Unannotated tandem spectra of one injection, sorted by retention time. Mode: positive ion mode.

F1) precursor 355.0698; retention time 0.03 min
m/z (Th) & INTENSITY \\
73.0461 & 9 \\
91.0568 & 100 \\
114.0726 & 11 \\
268.9781 & 21 \\
272.0891 & 5 \\
285.0085 & 76 \\
286.9871 & 23 \\
303.0193 & 45 \\
314.7462 & 5 \\
355.0681 & 81 \\

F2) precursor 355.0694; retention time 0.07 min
m/z (Th) & INTENSITY \\
71.9654 & 8 \\
73.0463 & 7 \\
91.0567 & 100 \\
114.0725 & 13 \\
216.9543 & 8 \\
268.9777 & 35 \\
285.0085 & 93 \\
286.9872 & 23 \\
303.0183 & 48 \\
355.0677 & 99 \\

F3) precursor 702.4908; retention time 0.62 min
m/z (Th) & INTENSITY \\
80.9473 & 47 \\
82.9444 & 17 \\
198.8615 & 19 \\
254.8220 & 20 \\
256.8199 & 36 \\
290.7868 & 29 \\
292.7839 & 100 \\
294.7809 & 73 \\
350.7421 & 34 \\
352.7393 & 38 \\

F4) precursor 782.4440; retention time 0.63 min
m/z (Th) & INTENSITY \\
80.9474 & 27 \\
196.8644 & 24 \\
198.8615 & 28 \\
254.8229 & 59 \\
256.8200 & 100 \\
258.8168 & 37 \\
314.7784 & 33 \\
316.7752 & 19 \\
372.7368 & 30 \\
374.7336 & 25 \\

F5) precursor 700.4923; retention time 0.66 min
m/z (Th) & INTENSITY \\
80.9473 & 50 \\
196.8643 & 20 \\
198.8613 & 16 \\
254.8223 & 24 \\
256.8197 & 30 \\
290.7867 & 53 \\
292.7837 & 100 \\
294.7809 & 33 \\
350.7420 & 40 \\
352.7389 & 17 \\

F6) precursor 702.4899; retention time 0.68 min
m/z (Th) & INTENSITY \\
80.9473 & 49 \\
82.9443 & 18 \\
198.8614 & 20 \\
254.8222 & 19 \\
256.8196 & 34 \\
290.7866 & 29 \\
292.7838 & 100 \\
294.7807 & 75 \\
350.7420 & 30 \\
352.7391 & 34 \\

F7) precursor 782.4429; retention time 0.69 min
m/z (Th) & INTENSITY \\
80.9473 & 29 \\
196.8642 & 26 \\
198.8613 & 29 \\
254.8226 & 58 \\
256.8197 & 100 \\
258.8166 & 40 \\
314.7780 & 36 \\
316.7748 & 19 \\
372.7365 & 29 \\
374.7333 & 26 \\

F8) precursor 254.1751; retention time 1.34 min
m/z (Th) & INTENSITY \\
112.0868 & 1 \\
194.0813 & 1 \\
194.1171 & 1 \\
208.0961 & 1 \\
218.0806 & 1 \\
236.0555 & 1 \\
236.0907 & 5 \\
236.1283 & 1 \\
248.9135 & 1 \\
254.1744 & 100 \\

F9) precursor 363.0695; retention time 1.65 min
m/z (Th) & INTENSITY \\
142.9384 & 1 \\
243.1195 & 5 \\
278.1111 & 1 \\
283.1134 & 2 \\
317.1107 & 1 \\
319.1243 & 1 \\
345.1044 & 2 \\
345.1418 & 1 \\
363.0685 & 100 \\

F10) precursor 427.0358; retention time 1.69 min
m/z (Th) & INTENSITY \\
241.1170 & 3 \\
244.0805 & 4 \\
253.1178 & 3 \\
269.1122 & 73 \\
271.1277 & 29 \\
283.1276 & 3 \\
285.1068 & 5 \\
299.1223 & 11 \\
300.1302 & 5 \\
427.0344 & 100 \\

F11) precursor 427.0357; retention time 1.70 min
m/z (Th) & INTENSITY \\
212.0547 & 3 \\
241.1177 & 3 \\
244.0806 & 4 \\
269.1122 & 70 \\
271.1278 & 28 \\
283.1280 & 3 \\
285.1068 & 6 \\
299.1226 & 10 \\
300.1304 & 5 \\
427.0345 & 100 \\

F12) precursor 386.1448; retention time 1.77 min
m/z (Th) & INTENSITY \\
254.0984 & 84 \\
306.1478 & 53 \\
308.1112 & 33 \\
322.0923 & 58 \\
340.1023 & 59 \\
350.0827 & 43 \\
350.1211 & 46 \\
368.0924 & 44 \\
368.1292 & 100 \\
368.1665 & 39 \\

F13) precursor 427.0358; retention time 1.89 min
m/z (Th) & INTENSITY \\
213.0857 & 3 \\
241.1171 & 3 \\
244.0806 & 4 \\
269.1121 & 72 \\
271.1276 & 27 \\
283.1276 & 3 \\
285.1070 & 5 \\
299.1225 & 11 \\
300.1300 & 5 \\
427.0344 & 100 \\

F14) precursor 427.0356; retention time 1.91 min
m/z (Th) & INTENSITY \\
213.0866 & 3 \\
241.1169 & 3 \\
244.0802 & 4 \\
269.1121 & 72 \\
271.1276 & 29 \\
283.1286 & 3 \\
285.1069 & 5 \\
299.1225 & 12 \\
300.1303 & 5 \\
427.0345 & 100 \\

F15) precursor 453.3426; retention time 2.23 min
m/z (Th) & INTENSITY \\
75.9334 & 6 \\
135.8417 & 6 \\
209.1629 & 11 \\
227.1750 & 100 \\
361.2875 & 6 \\
371.1184 & 6 \\
389.1281 & 12 \\
417.1266 & 11 \\
435.0873 & 12 \\
435.1324 & 30 \\

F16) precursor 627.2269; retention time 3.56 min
m/z (Th) & INTENSITY \\
507.2753 & 4 \\
508.2799 & 1 \\
627.2244 & 100 \\

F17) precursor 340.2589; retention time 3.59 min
m/z (Th) & INTENSITY \\
87.0435 & 38 \\
89.0592 & 4 \\
131.0697 & 6 \\
175.0959 & 20 \\
209.1642 & 15 \\
227.1747 & 14 \\
308.2056 & 10 \\
322.2477 & 86 \\
323.2511 & 17 \\
340.2603 & 100 \\

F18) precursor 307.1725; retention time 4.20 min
m/z (Th) & INTENSITY \\
185.1360 & 100 \\
186.1393 & 8 \\
307.1725 & 77 \\

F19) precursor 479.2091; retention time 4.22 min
m/z (Th) & INTENSITY \\
114.0904 & 10 \\
373.1646 & 9 \\
417.1880 & 11 \\
421.2026 & 100 \\
422.2037 & 9 \\
433.1832 & 11 \\
435.1595 & 15 \\
443.1721 & 15 \\
461.1318 & 28 \\
461.1924 & 20 \\

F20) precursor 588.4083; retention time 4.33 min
m/z (Th) & INTENSITY \\
588.4064 & 100 \\

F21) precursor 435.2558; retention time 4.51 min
m/z (Th) & INTENSITY \\
114.0909 & 1 \\
209.1640 & 1 \\
226.1912 & 1 \\
322.2478 & 3 \\
346.1979 & 1 \\
373.1603 & 1 \\
376.2112 & 2 \\
417.1526 & 1 \\
435.2545 & 100 \\

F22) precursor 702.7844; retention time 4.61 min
m/z (Th) & INTENSITY \\
701.4895 & 21 \\
702.4926 & 100 \\
702.6451 & 3 \\

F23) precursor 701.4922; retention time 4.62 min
m/z (Th) & INTENSITY \\
701.4896 & 100 \\
701.6419 & 3 \\

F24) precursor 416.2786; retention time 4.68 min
m/z (Th) & INTENSITY \\
138.1275 & 2 \\
177.1504 & 2 \\
190.1583 & 7 \\
238.1627 & 2 \\
274.2156 & 20 \\
370.1691 & 2 \\
380.2569 & 6 \\
398.1641 & 4 \\
398.2678 & 52 \\
416.2814 & 100 \\

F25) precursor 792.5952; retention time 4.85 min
m/z (Th) & INTENSITY \\
97.1290 & 7 \\
116.9195 & 7 \\
159.9562 & 7 \\
201.8057 & 7 \\
209.1636 & 21 \\
322.2452 & 25 \\
391.8166 & 7 \\
496.5493 & 7 \\
550.1978 & 7 \\
792.5907 & 100 \\

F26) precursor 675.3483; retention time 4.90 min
m/z (Th) & INTENSITY \\
176.1063 & 23 \\
177.1131 & 2 \\
206.1160 & 2 \\
234.1107 & 2 \\
293.1497 & 1 \\
515.2128 & 1 \\
597.8821 & 1 \\
601.3454 & 26 \\
602.3499 & 4 \\
675.3458 & 100 \\

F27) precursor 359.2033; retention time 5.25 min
m/z (Th) & INTENSITY \\
116.1065 & 1 \\
238.2155 & 8 \\
256.2261 & 63 \\
313.1436 & 3 \\
313.1796 & 2 \\
341.1388 & 3 \\
341.1753 & 2 \\
359.2027 & 100 \\

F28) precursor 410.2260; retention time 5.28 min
m/z (Th) & INTENSITY \\
147.0435 & 1 \\
154.0854 & 1 \\
177.0537 & 3 \\
235.1431 & 1 \\
265.1536 & 1 \\
310.1722 & 1 \\
372.2511 & 1 \\
373.2553 & 1 \\
410.2260 & 100 \\

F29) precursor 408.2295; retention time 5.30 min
m/z (Th) & INTENSITY \\
260.8127 & 3 \\
408.2284 & 100 \\

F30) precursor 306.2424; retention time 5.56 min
m/z (Th) & INTENSITY \\
305.0391 & 9 \\
305.0938 & 16 \\
305.1306 & 3 \\
306.0414 & 61 \\
306.1001 & 48 \\
306.1314 & 7 \\
306.2417 & 100 \\

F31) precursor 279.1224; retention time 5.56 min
m/z (Th) & INTENSITY \\
97.0643 & 10 \\
141.0540 & 33 \\
165.0540 & 10 \\
193.0489 & 18 \\
205.1212 & 11 \\
215.1058 & 52 \\
221.1142 & 16 \\
233.1161 & 68 \\
243.1006 & 44 \\
261.1110 & 100 \\

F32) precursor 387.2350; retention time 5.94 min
m/z (Th) & INTENSITY \\
284.2576 & 9 \\
285.2616 & 1 \\
329.1931 & 1 \\
369.1873 & 7 \\
370.1964 & 1 \\
387.2361 & 100 \\

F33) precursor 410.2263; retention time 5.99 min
m/z (Th) & INTENSITY \\
154.0858 & 1 \\
164.1064 & 1 \\
208.1324 & 1 \\
236.1638 & 1 \\
310.1736 & 1 \\
372.2523 & 1 \\
373.2559 & 1 \\
410.2264 & 100 \\

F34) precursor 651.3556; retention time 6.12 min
m/z (Th) & INTENSITY \\
97.0646 & 5 \\
125.0593 & 5 \\
140.0357 & 5 \\
191.1060 & 5 \\
204.9414 & 5 \\
302.3067 & 5 \\
392.3334 & 7 \\
471.7380 & 6 \\
615.2287 & 6 \\
651.3611 & 100 \\

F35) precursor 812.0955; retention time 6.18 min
m/z (Th) & INTENSITY \\
127.0379 & 12 \\
258.1244 & 55 \\
259.1266 & 17 \\
354.1348 & 12 \\
372.1476 & 100 \\
373.1516 & 58 \\
374.1455 & 27 \\
573.0251 & 10 \\
574.0163 & 11 \\
592.0263 & 12 \\

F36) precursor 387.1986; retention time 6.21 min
m/z (Th) & INTENSITY \\
266.2474 & 3 \\
281.1516 & 1 \\
284.2574 & 32 \\
323.1621 & 1 \\
329.1929 & 2 \\
341.1735 & 2 \\
343.1874 & 1 \\
369.1709 & 2 \\
369.2005 & 2 \\
387.1952 & 100 \\

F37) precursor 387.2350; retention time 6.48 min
m/z (Th) & INTENSITY \\
287.1452 & 31 \\
323.1634 & 3 \\
323.2000 & 2 \\
327.1595 & 2 \\
341.1736 & 4 \\
341.2106 & 2 \\
343.1870 & 2 \\
369.1681 & 7 \\
369.2056 & 4 \\
387.2347 & 100 \\

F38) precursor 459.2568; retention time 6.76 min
m/z (Th) & INTENSITY \\
109.0995 & 1 \\
149.0945 & 1 \\
151.0738 & 1 \\
387.2336 & 21 \\
413.1934 & 1 \\
415.2062 & 1 \\
427.1720 & 1 \\
441.1772 & 1 \\
441.2342 & 1 \\
459.2535 & 100 \\

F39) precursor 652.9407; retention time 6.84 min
m/z (Th) & INTENSITY \\
69.0694 & 3 \\
86.0959 & 5 \\
149.9946 & 8 \\
168.0052 & 34 \\
180.0052 & 5 \\
218.0572 & 4 \\
236.0675 & 91 \\
245.9527 & 8 \\
372.8567 & 100 \\
389.8832 & 19 \\

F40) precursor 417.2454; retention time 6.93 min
m/z (Th) & INTENSITY \\
261.1300 & 22 \\
285.1476 & 7 \\
331.1530 & 7 \\
345.2243 & 6 \\
357.1655 & 2 \\
371.1826 & 2 \\
385.1630 & 2 \\
399.1766 & 7 \\
399.2158 & 2 \\
417.2411 & 100 \\

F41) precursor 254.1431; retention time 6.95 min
m/z (Th) & INTENSITY \\
198.0802 & 91 \\
254.1425 & 100 \\

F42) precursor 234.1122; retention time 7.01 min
m/z (Th) & INTENSITY \\
100.0388 & 11 \\
135.0798 & 36 \\
147.0799 & 22 \\
161.0954 & 36 \\
173.0954 & 100 \\
190.0405 & 19 \\
198.0460 & 11 \\
214.0406 & 19 \\
222.0458 & 23 \\
234.1148 & 73 \\

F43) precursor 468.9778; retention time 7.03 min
m/z (Th) & INTENSITY \\
169.0127 & 6 \\
174.0671 & 11 \\
175.0750 & 5 \\
186.0154 & 2 \\
300.9711 & 1 \\
324.0631 & 1 \\
326.9508 & 1 \\
342.0720 & 1 \\
468.9766 & 100 \\

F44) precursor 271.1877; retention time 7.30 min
m/z (Th) & INTENSITY \\
240.2317 & 14 \\
241.2351 & 1 \\
254.2473 & 2 \\
271.1875 & 100 \\

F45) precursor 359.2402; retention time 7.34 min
m/z (Th) & INTENSITY \\
256.2262 & 3 \\
281.1509 & 1 \\
295.1672 & 1 \\
299.1620 & 1 \\
313.1772 & 2 \\
313.2141 & 1 \\
341.1350 & 1 \\
341.1717 & 2 \\
341.2083 & 2 \\
359.2396 & 100 \\

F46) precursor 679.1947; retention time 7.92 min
m/z (Th) & INTENSITY \\
226.2152 & 2 \\
246.9458 & 3 \\
368.3039 & 2 \\
389.2272 & 4 \\
550.0056 & 2 \\
551.2800 & 100 \\
559.3754 & 5 \\
607.3629 & 14 \\

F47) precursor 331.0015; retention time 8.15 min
m/z (Th) & INTENSITY \\
98.9835 & 100 \\
100.9878 & 3 \\
116.9941 & 9 \\
140.0099 & 3 \\
174.9914 & 9 \\
176.9884 & 16 \\
239.1778 & 2 \\
285.1836 & 4 \\
313.1782 & 5 \\

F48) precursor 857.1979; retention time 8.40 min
m/z (Th) & INTENSITY \\
347.0929 & 6 \\
365.1033 & 6 \\
421.1308 & 3 \\
519.1651 & 5 \\
531.2541 & 26 \\
533.2689 & 6 \\
559.1961 & 4 \\
599.2301 & 3 \\
693.3058 & 100 \\
695.3210 & 26 \\

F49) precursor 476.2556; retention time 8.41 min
m/z (Th) & INTENSITY \\
96.0781 & 100 \\
96.0844 & 31 \\
136.0728 & 9 \\
185.1319 & 9 \\
187.1473 & 8 \\
188.1064 & 15 \\
189.1630 & 14 \\
223.1474 & 12 \\
265.1948 & 11 \\
378.2777 & 62 \\

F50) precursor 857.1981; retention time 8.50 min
m/z (Th) & INTENSITY \\
347.0927 & 11 \\
363.0884 & 6 \\
519.1660 & 8 \\
531.2538 & 37 \\
532.2570 & 20 \\
533.2687 & 8 \\
693.3057 & 100 \\
694.3091 & 71 \\
695.3213 & 26 \\
696.3248 & 17 \\

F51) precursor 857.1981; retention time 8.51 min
m/z (Th) & INTENSITY \\
347.0931 & 9 \\
363.0881 & 4 \\
519.1659 & 6 \\
531.2538 & 28 \\
532.2575 & 12 \\
533.2713 & 7 \\
693.3060 & 100 \\
694.3093 & 59 \\
695.3215 & 25 \\
696.3234 & 13 \\

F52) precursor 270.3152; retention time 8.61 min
m/z (Th) & INTENSITY \\
270.0460 & 3 \\
270.2424 & 32 \\
270.3144 & 100 \\

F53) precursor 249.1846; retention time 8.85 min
m/z (Th) & INTENSITY \\
107.0850 & 9 \\
133.1008 & 11 \\
147.1163 & 10 \\
189.1263 & 11 \\
189.1627 & 12 \\
203.1786 & 14 \\
213.1632 & 26 \\
231.1366 & 11 \\
231.1732 & 30 \\
249.1816 & 100 \\

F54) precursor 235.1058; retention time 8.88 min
m/z (Th) & INTENSITY \\
111.0530 & 19 \\
151.0383 & 50 \\
152.0415 & 2 \\
235.1051 & 100 \\

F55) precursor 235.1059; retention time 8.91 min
m/z (Th) & INTENSITY \\
111.0531 & 17 \\
151.0384 & 44 \\
152.0417 & 1 \\
235.1053 & 100 \\

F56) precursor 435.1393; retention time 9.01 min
m/z (Th) & INTENSITY \\
112.1115 & 22 \\
257.0609 & 4 \\
389.1065 & 14 \\
394.1118 & 11 \\
407.1171 & 50 \\
412.1224 & 100 \\
416.3165 & 6 \\
417.3193 & 7 \\
430.1333 & 72 \\
435.1421 & 18 \\

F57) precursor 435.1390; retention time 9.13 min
m/z (Th) & INTENSITY \\
107.0840 & 4 \\
119.0844 & 4 \\
123.0792 & 3 \\
133.0995 & 3 \\
369.0793 & 12 \\
389.1064 & 27 \\
394.1089 & 7 \\
407.1166 & 100 \\
412.1219 & 64 \\
430.1328 & 46 \\

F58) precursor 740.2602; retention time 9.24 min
m/z (Th) & INTENSITY \\
132.1010 & 8 \\
192.1226 & 4 \\
400.2298 & 7 \\
440.2602 & 5 \\
574.3708 & 100 \\
575.3732 & 24 \\
576.3822 & 58 \\
577.3912 & 8 \\
578.3915 & 7 \\
612.3424 & 6 \\

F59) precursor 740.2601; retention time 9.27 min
m/z (Th) & INTENSITY \\
132.1012 & 10 \\
192.1223 & 5 \\
400.2313 & 7 \\
440.2631 & 6 \\
574.3707 & 100 \\
575.3744 & 63 \\
576.3820 & 49 \\
577.3877 & 23 \\
578.3927 & 7 \\
612.3470 & 5 \\

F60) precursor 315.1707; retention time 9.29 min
m/z (Th) & INTENSITY \\
114.9609 & 4 \\
153.1019 & 4 \\
154.1081 & 42 \\
155.1118 & 3 \\
170.0852 & 78 \\
171.0888 & 6 \\
181.0863 & 2 \\
186.1644 & 4 \\
315.1703 & 100 \\

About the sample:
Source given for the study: environmental samples
Mass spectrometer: LTQ Orbitrap Elite
Material: seawater or river water
Extract: PPL solid-phase extraction
Site: Border Field
Latitude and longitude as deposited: 32.54 N, 117.13 W
Method: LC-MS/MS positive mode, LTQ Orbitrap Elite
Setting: surf zone
Project: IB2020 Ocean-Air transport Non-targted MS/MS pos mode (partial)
